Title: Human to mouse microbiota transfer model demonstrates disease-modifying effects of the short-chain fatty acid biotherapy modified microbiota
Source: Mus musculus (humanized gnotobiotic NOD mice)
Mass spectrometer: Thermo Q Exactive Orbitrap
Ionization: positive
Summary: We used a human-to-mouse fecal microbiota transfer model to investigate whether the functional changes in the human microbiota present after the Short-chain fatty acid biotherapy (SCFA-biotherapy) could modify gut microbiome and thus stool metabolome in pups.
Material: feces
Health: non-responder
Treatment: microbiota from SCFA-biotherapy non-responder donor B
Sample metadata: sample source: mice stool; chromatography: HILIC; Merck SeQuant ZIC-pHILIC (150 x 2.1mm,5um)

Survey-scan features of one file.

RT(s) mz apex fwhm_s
610 298.1490 1.6e6 35
610 344.1469 1.3e6 13
610 368.1558 1.1e6 7
611 260.1496 5.1e6 29
611 337.1391 3.2e6 16
611 362.1075 2.3e6 12
611 279.1707 1.5e6 12
611 383.1466 1.3e6 11
611 251.1397 1.1e6 54
612 114.0663 4.9e6 15
612 364.1368 1.7e6 10
612 414.2027 1.5e6 11
613 222.0879 2.8e6 26
613 160.0609 2.1e6 12
613 249.1485 1.6e6 22
613 329.1465 1.6e6 11
613 233.0663 1.5e6 32
613 356.1337 1.3e6 7
613 238.1552 1.1e6 9
613 194.0818 5.8e6 30
613 230.2481 3.6e6 51
613 244.1296 3.6e6 27
613 218.0928 2.8e6 16
613 226.1189 2.1e6 16
613 294.1195 2.1e6 29
613 159.1175 2.0e6 20
613 452.1649 1.9e6 14
613 151.0968 1.5e6 25
613 430.1793 1.4e6 18
613 394.1700 1.2e6 37
613 423.1764 1.2e6 8
614 258.1454 3.3e6 22
614 366.1399 1.9e6 51
614 335.1457 1.5e6 42
614 453.2364 1.4e6 12
614 364.1595 1.4e6 75
614 115.0755 1.3e6 30
615 283.1285 3.3e6 28
615 208.0972 2.5e6 17
615 407.1839 1.7e6 27
615 264.1450 1.4e6 15
615 231.1347 1.4e6 21
615 348.1290 1.3e6 58
616 455.1896 3.8e6 9
616 431.1785 2.9e6 18
616 184.1085 1.7e6 15
616 181.0974 1.2e6 16
616 287.1728 1.2e6 19
617 306.1552 2.7e6 26
617 231.1171 2.3e6 18
617 453.1594 1.7e6 17
617 465.1947 1.6e6 15
617 387.1914 1.4e6 22
617 199.0716 1.2e6 18
618 198.0878 5.1e6 25
618 274.0926 3.1e6 47
618 204.1624 2.3e6 13
618 263.0648 1.2e6 5
619 277.1400 4.5e6 28
619 406.1832 3.6e6 29
619 375.1764 2.7e6 12
619 291.1557 2.0e6 38
619 266.1866 1.9e6 19
619 350.1825 1.5e6 15
619 197.1012 1.2e6 16
619 195.0767 1.1e6 13
619 110.0602 1.1e6 37
619 360.1284 1.1e6 26
620 178.0614 3.3e6 15
620 167.5995 2.7e6 15
620 206.0451 2.3e6 11
620 219.0978 2.1e6 20
620 377.1018 1.8e6 15
620 218.0487 1.7e6 7
620 308.1129 1.4e6 19
620 201.0767 1.3e6 25
620 373.1601 1.2e6 11
621 204.1131 5.7e6 28
621 115.0867 3.9e6 15
621 212.1040 3.1e6 14
621 341.2627 1.5e6 27
621 399.0840 1.5e6 10
622 309.1447 4.2e6 21
622 192.0872 2.7e6 69
622 447.2161 2.1e6 17
622 321.1446 1.4e6 45
623 318.1668 3.8e6 15
623 255.1069 1.7e6 7
623 491.2515 1.6e6 12
623 178.1081 1.3e6 15
623 165.0761 1.3e6 13
623 86.0964 5.5e6 8
623 323.1241 2.8e6 32
623 330.1538 1.9e6 40
623 355.1865 1.5e6 10
623 334.1916 1.4e6 16
623 306.1818 1.2e6 19
624 305.1169 2.3e6 12
624 132.0657 1.5e6 29
624 303.1222 1.5e6 6
624 196.0046 1.5e6 15
624 155.0454 1.3e6 13
624 353.1538 1.1e6 22
625 328.1243 1.7e6 15
625 209.1289 1.3e6 17
625 279.1085 1.2e6 15
625 314.1383 1.1e6 21
626 132.0846 2.4e6 9
626 138.0188 1.3e6 5
627 304.1202 3.7e6 17
627 225.0872 1.3e6 27
627 262.1414 1.1e6 14
627 385.1608 1.1e6 28
628 243.6559 3.9e6 13
628 273.1168 2.3e6 35
628 401.1669 1.5e6 26
628 239.1141 1.5e6 9
628 321.1067 1.4e6 11
628 219.1343 1.3e6 19
629 260.1610 5.0e6 15
629 341.1694 4.2e6 15
629 241.1186 2.6e6 27
629 410.2020 2.3e6 14
629 313.1395 2.2e6 75
629 374.2170 1.5e6 16
629 133.1001 1.4e6 21
629 358.1120 1.4e6 35
629 271.1653 1.3e6 6
629 144.9825 1.1e6 11
630 434.2754 2.8e6 24
630 223.1082 1.5e6 35
630 343.2023 1.3e6 15
630 180.0658 1.2e6 35
630 326.1827 1.2e6 7
630 271.1409 1.1e6 15
631 486.3041 2.6e6 18
631 387.1081 1.4e6 16
631 152.0709 1.4e6 15
631 265.0823 1.3e6 22
632 204.1031 5.9e6 35
632 340.1246 2.7e6 21
632 221.0926 2.1e6 25
632 391.1862 1.8e6 14
632 92.1103 1.7e6 11
632 204.0448 1.7e6 9
632 132.1190 1.2e6 7
633 398.2040 4.7e6 19
633 322.1400 3.5e6 13
633 188.1036 2.5e6 17
633 250.0727 1.3e6 23
633 440.2126 1.1e6 9
633 343.1445 1.1e6 18
633 347.0952 2.8e6 17
633 359.1572 2.5e6 25
633 370.1617 2.3e6 8
633 331.1503 1.7e6 38
633 483.2471 1.6e6 13
633 189.1238 1.5e6 17
633 238.1290 1.4e6 21
634 158.0815 5.4e6 15
634 295.1285 4.7e6 17
634 326.1449 3.7e6 43
634 142.0502 3.2e6 39
634 456.2079 2.2e6 14
634 256.1295 2.1e6 15
634 248.0510 2.1e6 10
634 475.1930 2.0e6 19
634 323.1438 1.6e6 41
634 344.1465 1.6e6 25
634 165.1026 1.6e6 13
634 348.1772 1.5e6 27
634 334.1495 1.2e6 45
634 318.1185 1.2e6 37
634 342.1767 1.2e6 6
635 242.0427 4.4e6 35
635 251.1031 3.9e6 35
635 114.0550 3.7e6 40
635 504.1695 2.1e6 12
635 142.0865 1.5e6 13
636 437.2402 2.1e6 16
636 220.0827 1.4e6 23
636 245.1498 1.3e6 33
636 255.0975 1.2e6 10
636 353.1341 1.2e6 20
637 213.0776 5.6e6 18
637 268.1178 5.0e6 26
637 449.2321 4.9e6 15
637 221.1136 4.3e6 32
637 175.1083 4.3e6 20
637 355.2231 2.2e6 18
637 268.0815 1.6e6 64
637 198.1134 1.6e6 25
637 230.0842 1.2e6 12
638 364.1719 4.0e6 11
638 146.0814 2.9e6 19
638 203.0559 1.3e6 22
638 410.1673 1.2e6 13
638 170.0928 1.1e6 9
638 373.2553 1.1e6 20
639 245.1133 3.8e6 37
